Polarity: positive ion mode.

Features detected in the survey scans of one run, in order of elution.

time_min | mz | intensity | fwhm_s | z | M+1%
3.50 | 158.004 | 1.7e1 | 11 | - | -
3.51 | 100.509 | 1.2e1 | 18 | - | -
3.51 | 110.022 | 1.0e1 | 3 | - | -
3.51 | 241.884 | 6.1e0 | 3 | - | -
3.52 | 115.961 | 1.2e1 | 4 | - | -
3.54 | 110.019 | 1.2e1 | 6 | - | -
3.55 | 163.098 | 1.6e1 | 4 | - | -
3.56 | 117.937 | 8.1e0 | 5 | - | -
3.57 | 143.957 | 1.0e1 | 4 | - | -
3.58 | 115.968 | 1.1e1 | 3 | - | -
3.59 | 141.958 | 3.7e1 | 5 | - | -
3.59 | 139.980 | 3.0e0 | 5 | - | -
3.59 | 924.626 | 2.6e1 | 2 | 2 | 82
3.59 | 338.545 | 2.3e1 | 3 | - | -
3.59 | 318.037 | 1.9e1 | 5 | - | -
3.60 | 609.106 | 3.4e1 | 3 | - | -
3.60 | 1795.335 | 2.4e1 | 2 | - | -
3.60 | 724.055 | 2.2e1 | 2 | - | -
3.60 | 598.135 | 1.3e1 | 3 | - | -
3.60 | 165.058 | 4.1e0 | 4 | - | -
3.61 | 303.891 | 4.1e0 | 4 | - | -
3.63 | 438.184 | 2.8e1 | 3 | - | -
3.63 | 102.016 | 9.5e0 | 4 | - | -
3.64 | 186.958 | 4.1e1 | 4 | - | -
3.64 | 112.015 | 2.4e1 | 6 | - | -
3.64 | 369.115 | 2.0e1 | 2 | - | -
3.64 | 156.965 | 1.4e1 | 7 | - | -
3.64 | 154.991 | 1.0e1 | 5 | - | -
3.64 | 368.106 | 1.8e1 | 4 | - | -
3.66 | 727.192 | 3.0e1 | 5 | - | -
3.66 | 114.975 | 1.0e1 | 3 | - | -
3.67 | 468.115 | 3.2e1 | 3 | - | -
3.67 | 112.963 | 1.2e1 | 6 | - | -
3.67 | 102.012 | 5.1e0 | 3 | - | -
3.68 | 453.179 | 1.2e1 | 3 | - | -
3.69 | 127.966 | 3.0e0 | 4 | - | -
3.70 | 773.204 | 4.1e1 | 4 | - | -
3.70 | 147.045 | 2.5e1 | 3 | - | -
3.70 | 111.985 | 1.6e1 | 4 | - | -
3.70 | 263.145 | 2.2e1 | 3 | - | -
3.70 | 431.105 | 7.1e0 | 3 | - | -
3.71 | 149.940 | 4.1e0 | 4 | - | -
3.72 | 110.020 | 1.0e1 | 5 | - | -
3.74 | 115.966 | 1.4e1 | 3 | - | -
3.74 | 159.965 | 7.1e0 | 2 | - | -
3.75 | 144.976 | 5.1e0 | 4 | - | -
3.75 | 110.016 | 1.1e1 | 3 | - | -
3.76 | 452.175 | 3.4e1 | 3 | - | -
3.78 | 677.097 | 9.7e0 | 3 | - | -
3.78 | 615.321 | 4.1e0 | 5 | - | -
3.80 | 603.129 | 4.3e1 | 7 | - | -
3.80 | 682.076 | 3.1e1 | 4 | - | -
3.80 | 724.046 | 3.0e1 | 4 | - | -
3.81 | 318.036 | 2.3e1 | 5 | - | -
3.81 | 338.546 | 3.9e1 | 3 | - | -
3.81 | 195.063 | 6.9e0 | 7 | - | -
3.84 | 186.958 | 3.8e1 | 4 | - | -
3.85 | 408.185 | 3.0e1 | 3 | - | -
3.86 | 925.622 | 1.0e1 | 3 | - | -
3.86 | 145.928 | 1.2e1 | 7 | - | -
3.87 | 263.143 | 7.1e0 | 5 | - | -
3.88 | 600.604 | 1.5e1 | 4 | - | -
3.88 | 773.211 | 1.4e1 | 5 | - | -
3.88 | 1185.234 | 1.1e1 | 3 | - | -
3.90 | 1229.232 | 2.3e1 | 2 | - | -
3.91 | 130.970 | 4.2e1 | 8 | - | -
3.91 | 209.155 | 3.5e1 | 4 | - | -
3.91 | 668.094 | 1.5e1 | 3 | - | -
3.92 | 1885.346 | 4.2e1 | 3 | - | -
3.92 | 545.039 | 3.7e1 | 4 | - | -
3.92 | 970.171 | 1.1e1 | 4 | - | -
3.92 | 663.064 | 2.6e1 | 3 | - | -
3.92 | 659.144 | 1.7e1 | 3 | - | -
3.92 | 665.563 | 1.6e1 | 3 | - | -
3.93 | 662.056 | 2.6e1 | 5 | - | -
3.93 | 631.110 | 6.1e0 | 4 | - | -
3.96 | 436.166 | 1.1e1 | 3 | - | -
3.97 | 583.165 | 1.3e1 | 4 | - | -
3.97 | 128.955 | 3.9e1 | 5 | - | -
3.97 | 111.520 | 7.1e0 | 6 | - | -
3.97 | 149.951 | 6.1e0 | 4 | - | -
3.98 | 145.929 | 1.7e1 | 5 | - | -
3.98 | 435.979 | 1.3e1 | 3 | - | -
4.00 | 186.959 | 3.6e1 | 6 | - | -
4.01 | 169.980 | 1.4e1 | 6 | - | -
4.01 | 115.967 | 1.3e1 | 3 | - | -
4.02 | 112.017 | 1.6e1 | 7 | - | -
4.04 | 597.143 | 1.2e1 | 5 | - | -
4.05 | 1749.390 | 3.0e1 | 3 | - | -
4.05 | 330.552 | 2.7e1 | 4 | - | -
4.05 | 310.039 | 1.2e1 | 5 | - | -
4.08 | 433.112 | 1.9e1 | 6 | - | -
4.08 | 433.012 | 1.2e1 | 3 | - | -
4.08 | 293.066 | 4.3e1 | 3 | - | -
4.08 | 438.995 | 2.7e1 | 4 | - | -
4.11 | 322.175 | 3.9e1 | 3 | - | -
4.11 | 114.975 | 1.3e1 | 3 | - | -
4.13 | 151.041 | 3.0e1 | 2 | - | -
4.13 | 115.967 | 1.0e1 | 6 | - | -
4.14 | 113.967 | 3.6e1 | 3 | - | -
4.14 | 117.931 | 4.1e0 | 3 | - | -
4.15 | 659.095 | 2.4e1 | 4 | - | -
4.15 | 956.114 | 2.2e1 | 3 | - | -
4.15 | 667.085 | 1.8e1 | 3 | - | -
4.15 | 182.980 | 8.1e0 | 4 | - | -
4.16 | 1747.330 | 1.6e1 | 3 | - | -
4.17 | 665.073 | 3.3e1 | 5 | - | -
4.17 | 603.117 | 2.3e1 | 5 | - | -
4.18 | 186.959 | 3.6e1 | 8 | - | -
4.18 | 157.999 | 1.5e1 | 2 | - | -
4.19 | 700.377 | 9.1e0 | 3 | - | -
4.19 | 1159.312 | 1.1e1 | 3 | - | -
4.19 | 391.085 | 6.1e0 | 3 | - | -
4.22 | 177.055 | 2.1e1 | 2 | - | -
4.22 | 112.016 | 1.9e1 | 8 | - | -
4.22 | 617.155 | 1.5e1 | 2 | - | -
4.22 | 627.119 | 9.1e0 | 3 | - | -
4.23 | 111.019 | 3.7e1 | 11 | - | -
4.23 | 111.987 | 1.6e1 | 4 | - | -
4.23 | 159.969 | 1.5e1 | 3 | - | -
4.25 | 111.980 | 1.1e1 | 5 | - | -
4.25 | 126.961 | 6.1e0 | 4 | - | -
4.27 | 648.570 | 2.6e1 | 3 | - | -
4.28 | 325.042 | 3.3e1 | 3 | - | -
4.28 | 649.578 | 1.9e1 | 3 | - | -
4.28 | 694.083 | 1.5e1 | 4 | - | -
4.30 | 690.080 | 1.0e1 | 4 | - | -
4.31 | 100.509 | 1.1e1 | 11 | - | -
4.32 | 143.955 | 1.0e1 | 3 | - | -
4.34 | 158.005 | 2.4e1 | 5 | - | -
4.35 | 593.144 | 2.6e1 | 3 | - | -
4.35 | 130.006 | 1.4e1 | 3 | - | -
4.36 | 239.127 | 3.3e1 | 3 | - | -
4.36 | 110.017 | 1.3e1 | 12 | - | -
4.36 | 114.969 | 1.0e1 | 2 | - | -
4.38 | 665.079 | 3.8e1 | 4 | - | -
4.38 | 900.102 | 2.4e1 | 3 | - | -
4.38 | 355.108 | 1.3e1 | 5 | - | -
4.39 | 337.058 | 3.2e1 | 3 | - | -
4.39 | 147.047 | 3.1e1 | 3 | - | -
4.39 | 780.171 | 2.3e1 | 3 | - | -
4.39 | 426.033 | 1.9e1 | 3 | - | -
4.39 | 667.106 | 7.1e0 | 5 | - | -
4.40 | 1434.266 | 3.5e1 | 4 | - | -
4.40 | 1597.293 | 1.7e1 | 4 | - | -
4.40 | 112.019 | 1.7e1 | 5 | - | -
4.40 | 608.961 | 1.2e1 | 7 | - | -
4.40 | 236.179 | 1.0e1 | 3 | - | -
4.41 | 840.121 | 3.8e1 | 4 | - | -
4.41 | 1465.312 | 2.6e1 | 4 | - | -
4.41 | 843.126 | 2.1e1 | 4 | - | -
4.41 | 768.080 | 1.3e1 | 4 | - | -
4.41 | 681.118 | 4.1e1 | 3 | - | -
4.41 | 421.064 | 2.6e1 | 3 | - | -
4.42 | 663.127 | 3.6e1 | 3 | - | -
4.42 | 809.185 | 2.3e1 | 4 | - | -
4.42 | 657.173 | 1.8e1 | 4 | - | -
4.42 | 652.121 | 1.6e1 | 3 | - | -
4.43 | 186.954 | 2.9e1 | 2 | - | -
4.43 | 177.054 | 2.2e1 | 4 | - | -
4.43 | 225.153 | 1.1e1 | 5 | - | -
4.45 | 235.177 | 2.0e1 | 4 | - | -
4.46 | 169.978 | 1.4e1 | 5 | - | -
4.46 | 186.959 | 4.1e1 | 3 | - | -
4.46 | 112.014 | 2.0e1 | 9 | - | -
4.46 | 113.015 | 4.1e0 | 6 | - | -
4.47 | 249.113 | 1.6e1 | 3 | - | -
4.47 | 158.005 | 1.6e1 | 5 | - | -
4.48 | 611.153 | 3.7e1 | 8 | - | -
4.48 | 110.018 | 1.6e1 | 11 | - | -
4.50 | 112.956 | 9.1e0 | 4 | - | -
4.51 | 611.162 | 3.5e1 | 4 | - | -
4.51 | 374.227 | 2.9e1 | 2 | - | -
4.51 | 111.986 | 1.6e1 | 6 | - | -
4.52 | 154.992 | 1.4e1 | 10 | - | -
4.52 | 577.157 | 2.4e1 | 8 | - | -
4.52 | 747.090 | 8.1e0 | 4 | - | -
4.54 | 141.961 | 4.0e1 | 10 | - | -
4.54 | 612.149 | 9.4e0 | 3 | - | -
4.54 | 241.892 | 5.1e0 | 3 | - | -
4.55 | 112.015 | 1.9e1 | 5 | - | -
4.55 | 147.045 | 1.2e1 | 4 | - | -
4.57 | 143.964 | 1.1e1 | 4 | - | -
4.57 | 131.969 | 6.3e0 | 5 | - | -
4.57 | 111.521 | 4.1e0 | 3 | - | -
4.58 | 609.182 | 3.5e1 | 4 | - | -
4.58 | 145.932 | 2.2e1 | 5 | - | -
4.58 | 158.002 | 1.6e1 | 4 | - | -
4.60 | 130.004 | 1.2e1 | 4 | - | -
4.60 | 139.987 | 8.1e0 | 5 | - | -
4.62 | 342.229 | 2.7e1 | 3 | - | -
4.62 | 115.963 | 1.5e1 | 11 | - | -
4.63 | 363.149 | 3.0e1 | 3 | - | -
4.63 | 767.169 | 6.1e0 | 3 | - | -
4.63 | 554.230 | 2.4e1 | 3 | - | -
4.64 | 186.956 | 4.2e1 | 3 | - | -
4.64 | 156.967 | 8.1e0 | 5 | - | -
4.65 | 539.228 | 3.4e1 | 4 | - | -
4.65 | 342.147 | 2.0e1 | 4 | - | -
4.65 | 154.984 | 1.2e1 | 7 | - | -
